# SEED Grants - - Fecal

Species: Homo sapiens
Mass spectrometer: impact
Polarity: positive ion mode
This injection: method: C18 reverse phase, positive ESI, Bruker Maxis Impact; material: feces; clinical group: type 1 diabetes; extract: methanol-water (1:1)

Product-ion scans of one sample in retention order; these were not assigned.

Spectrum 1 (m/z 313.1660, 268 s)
strong (>30%): 313.166
medium (5-30%): 81.072 95.084 105.035 107.086 123.082 133.103 135.119 149.062 163.114 229.138 293.218
weak (<5%): 79.057 93.071 95.053 97.102 105.071 107.052 109.103 119.086 121.103 125.098 131.084 137.099 145.104 147.083 147.118 151.076 151.115 153.131 155.112 161.098 165.132 167.070 257.133 275.204

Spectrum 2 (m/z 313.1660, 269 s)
strong (>30%): 149.062 313.166
medium (5-30%): 79.056 81.070 83.087 93.071 95.048 95.088 105.034 105.071 107.086 109.066 109.103 119.088 121.101 123.083 125.097 133.102 135.083 139.114 147.117 149.097 150.062 151.112 156.075 161.101 168.139 189.044 212.107 215.023 229.136 248.168 257.132 271.154 275.203 293.219

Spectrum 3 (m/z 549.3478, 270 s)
strong (>30%): 299.179 300.186 301.193 424.265 426.279 549.350
medium (5-30%): 261.113 302.198 313.166 422.251 423.257 425.269 427.286 547.331
weak (<5%): 180.103

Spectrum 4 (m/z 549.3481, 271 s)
strong (>30%): 299.179 300.186 549.349
medium (5-30%): 301.192 423.255 424.263 425.271 426.278 547.332
weak (<5%): 261.114 422.249 427.283

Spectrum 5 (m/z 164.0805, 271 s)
strong (>30%): 105.036
medium (5-30%): 77.039 95.050 106.038

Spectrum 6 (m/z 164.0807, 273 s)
strong (>30%): 95.051 105.036
medium (5-30%): 75.878 77.038 106.039

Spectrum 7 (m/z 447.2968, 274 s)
strong (>30%): 447.297
medium (5-30%): 123.081 125.097 171.104 189.114 227.130 245.142 413.222
weak (<5%): 83.087 95.086 97.102 105.071 107.085 109.066 137.098 141.093 149.062 151.076 151.113 153.091 155.105 169.085 187.097 197.015 228.134 243.126 246.149 261.113 309.172 335.187 414.226 428.303 433.260 444.216 444.286 445.273

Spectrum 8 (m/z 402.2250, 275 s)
strong (>30%): 83.087 97.102 107.087 125.097 171.104 189.114 217.146 227.131 245.141 305.231 323.242 351.235 369.246
medium (5-30%): 93.070 95.086 106.030 111.081 124.040 135.082 143.108 145.103 153.094 157.089 159.119 175.099 185.135 195.118 197.134 209.136 211.152 213.115 223.153 243.141 333.226 352.238 387.246

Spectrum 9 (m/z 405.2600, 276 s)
strong (>30%): 106.030 124.041 125.097 217.146 245.141 351.236
medium (5-30%): 78.034 83.087 97.102 107.086 125.044 126.101 145.102 147.119 153.092 157.101 159.119 171.103 183.118 185.134 189.114 195.119 197.135 211.151 223.150 227.131 243.140 305.229 306.232 323.241 333.225 352.239 369.245 370.249 387.243 403.177

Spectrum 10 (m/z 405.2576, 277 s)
strong (>30%): 106.030 124.041 125.097 189.114 217.145 227.131 245.141
medium (5-30%): 78.035 83.086 97.102 107.087 109.102 125.045 126.099 135.082 143.108 153.093 171.103 195.120 197.135 209.136 211.148 218.150 228.133 246.143 305.230 323.240 333.222 351.233 352.238 369.240 387.241 388.244 403.175 403.214 403.259

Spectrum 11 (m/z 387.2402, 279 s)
strong (>30%): 83.087 97.102 107.086 125.097 171.104 189.114 227.064 245.072 263.083 301.098 387.239
medium (5-30%): 79.055 81.072 91.055 95.086 105.035 105.070 121.101 131.087 133.102 143.107 145.102 149.062 153.093 165.089 195.142 222.102 227.128 245.139 247.087 287.120 302.102 319.112 351.176 369.201 385.262

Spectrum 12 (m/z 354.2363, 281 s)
strong (>30%): 335.277 352.221 354.235
medium (5-30%): 83.087 93.069 105.068 107.085 109.102 119.086 121.067 123.045 123.082 125.096 131.089 133.066 133.104 137.094 145.102 148.114 151.115 153.093 161.098 170.120 175.115 180.106 184.136 229.074 236.137 255.138 316.198 334.208 334.249 336.218 351.190 352.188 352.267

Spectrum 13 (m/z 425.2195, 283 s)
strong (>30%): 423.238 425.218
medium (5-30%): 81.073 95.086 125.097 149.061 301.157 408.291 422.259 423.290 423.325
weak (<5%): 113.058 119.086 121.070 123.116 133.099 135.083 136.113 137.098 145.102 147.120 153.092 155.108 163.119 183.101 203.113 205.126 245.068 246.150 269.141 379.210 404.278 405.231 409.264 409.300 422.307

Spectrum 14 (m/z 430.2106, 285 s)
strong (>30%): 125.097 149.061 171.103 189.114 227.130 235.135 245.140
medium (5-30%): 83.087 97.102 105.035 107.086 135.083 143.108 153.092 175.113 228.132 246.144 397.225 415.237 427.272
weak (<5%): 81.070 113.060 119.087 126.100 131.087 133.102 150.065 157.104 193.086 236.139 428.274

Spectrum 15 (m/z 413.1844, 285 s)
strong (>30%): 97.102 125.097 149.060 171.104 189.114 227.130
medium (5-30%): 81.069 83.086 89.061 95.086 105.034 107.086 111.082 126.100 128.146 133.101 135.083 143.109 153.093 235.133 397.226 410.305 411.239 411.281 411.316
weak (<5%): 79.055 105.071 109.066 109.100 119.086 121.066 150.065 155.110 175.113 230.121 274.185

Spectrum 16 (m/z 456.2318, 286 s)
strong (>30%): 211.096 239.127 245.140 267.122 456.231
medium (5-30%): 125.097 171.103 189.114 212.099 268.125 453.250 453.285 454.285 454.336
weak (<5%): 97.101 143.110 240.133 245.072 246.146 285.123 291.113 301.102 383.167 453.213 454.207

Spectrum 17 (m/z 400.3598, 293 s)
strong (>30%): 400.359
medium (5-30%): 398.341
weak (<5%): 95.086 98.096 109.100 121.101 131.086 133.102 135.083 139.077 139.111 142.161 147.119 148.119 149.060 158.157 161.136 163.078 163.114 193.124 215.111 224.242 226.216 227.110 227.131 228.198 231.143 243.145 246.140 258.172 285.131 380.317 383.228 383.302 398.212 398.268

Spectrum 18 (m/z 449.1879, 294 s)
strong (>30%): 124.087 134.061 150.056 204.045 216.140 278.141 449.188
medium (5-30%): 99.081 104.050 106.065 120.044 120.081 125.092 128.145 133.066 139.051 146.062 151.059 162.128 186.034 198.129 205.048 212.109 217.144 218.155 219.158 223.100 225.116 227.131 232.135 234.150 279.144 289.076 326.107 335.083 447.277

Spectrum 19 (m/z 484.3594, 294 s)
strong (>30%): 466.335 467.338
medium (5-30%): 172.134 295.229 310.275 312.255 468.338 481.279 482.347
weak (<5%): 180.105 227.131 294.248 313.257 448.325 481.325 482.267

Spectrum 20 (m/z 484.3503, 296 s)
strong (>30%): 466.334 467.337 484.348
medium (5-30%): 172.135 227.130 295.229 340.252 342.229 356.249 468.338 481.237 481.277 482.285
weak (<5%): 107.086 125.097 135.119 147.118 170.117 180.105 312.253 324.219 449.324 481.347 482.331 482.359

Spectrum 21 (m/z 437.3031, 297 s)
strong (>30%): 123.056 141.067 435.274 437.304
medium (5-30%): 125.097 142.070 419.293 434.262 435.210 435.327
weak (<5%): 81.046 83.086 95.061 97.102 107.085 109.100 124.058 124.086 133.102 139.051 139.115 142.158 145.103 151.113 166.089 180.101 189.113 193.124 246.149 249.152 277.142 417.263 418.293 418.332 420.300 434.224

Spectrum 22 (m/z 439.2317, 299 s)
strong (>30%): 141.067 437.300 439.232
medium (5-30%): 107.086 109.101 119.086 123.056 125.095 126.092 131.086 142.161 145.103 147.082 149.061 149.096 159.118 171.109 418.330 419.294 419.335 420.302 436.240 436.277 436.343 437.254
weak (<5%): 105.070 121.102 135.117 137.061 163.115 165.093 189.113 201.127 249.144 301.161 422.307

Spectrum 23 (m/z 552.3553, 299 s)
strong (>30%): 549.375 552.357
medium (5-30%): 125.097 290.213 291.217 335.184 382.261 534.340 550.326 550.380
weak (<5%): 151.078 155.108 165.092 180.106 184.071 187.117 195.108 209.120 227.133 245.140 265.142 267.162 292.229 295.155 297.133 309.172 327.144 344.162 383.261 387.203 410.214 411.196 429.270 435.239 532.346 535.347

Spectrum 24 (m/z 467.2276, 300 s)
strong (>30%): 245.142 465.250 465.333 467.224
medium (5-30%): 97.102 109.103 114.128 121.101 125.097 139.113 147.117 149.099 153.094 155.112 171.080 171.101 172.132 180.105 189.112 203.129 211.094 225.111 227.128 241.143 249.112 259.153 267.123 268.232 281.140 397.307 437.217 447.324 449.336 464.251 464.278 464.337

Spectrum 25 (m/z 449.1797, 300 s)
strong (>30%): 449.180
medium (5-30%): 139.112 142.160 227.130 245.140 259.155 309.259 333.097 334.100 447.241 447.285
weak (<5%): 95.087 97.102 107.085 109.101 121.102 125.097 133.101 137.061 139.050 145.103 147.117 171.101 185.118 189.113 199.149 203.129 213.166 233.081 241.143 310.263 337.255 355.265 411.241 429.253 446.363

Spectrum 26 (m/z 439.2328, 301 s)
strong (>30%): 123.056 141.067 437.304
medium (5-30%): 418.334 419.295 419.334 436.277 436.342 439.233
weak (<5%): 81.047 83.086 124.058 142.070 249.148 401.303

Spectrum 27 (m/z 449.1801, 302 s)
strong (>30%): 449.180
medium (5-30%): 133.066 137.060 140.108 142.160 145.101 158.119 229.069 309.259 333.096 446.363 447.239 447.283 447.365
weak (<5%): 95.085 121.101 123.080 125.096 133.103 139.050 139.113 147.119 149.132 159.119 213.164 227.130 233.079 248.241 271.207 310.264 323.239 334.105 337.253 355.267 429.304 446.321

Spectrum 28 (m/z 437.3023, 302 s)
strong (>30%): 123.056 141.066 435.273 437.303
medium (5-30%): 83.086 139.051 142.070 249.150 418.332 419.293 434.329
weak (<5%): 81.045 121.102 124.058 139.077 139.112 149.132 417.267 419.330 420.294 434.264

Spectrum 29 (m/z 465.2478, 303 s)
strong (>30%): 128.144 149.061 249.110 462.328 463.267 463.325 465.250
medium (5-30%): 95.085 97.102 105.033 109.102 117.069 121.101 125.101 149.023 150.065 157.100 159.119 163.110 189.117 227.129 233.077 241.143 245.140 253.195 259.156 267.126 267.159 277.070 282.245 305.137 381.097 444.313 445.315 446.335 462.257

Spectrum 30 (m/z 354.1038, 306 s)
strong (>30%): 354.106
medium (5-30%): 93.070 105.035 105.069 107.084 108.082 109.066 109.103 119.087 121.027 123.082 125.092 131.085 133.100 145.102 149.058 149.096 151.109 165.087 165.136 167.107 171.119 175.148 183.114 193.121 219.147 265.144 271.171 335.183 335.226 336.275 351.220 351.305 352.185 352.225 352.295
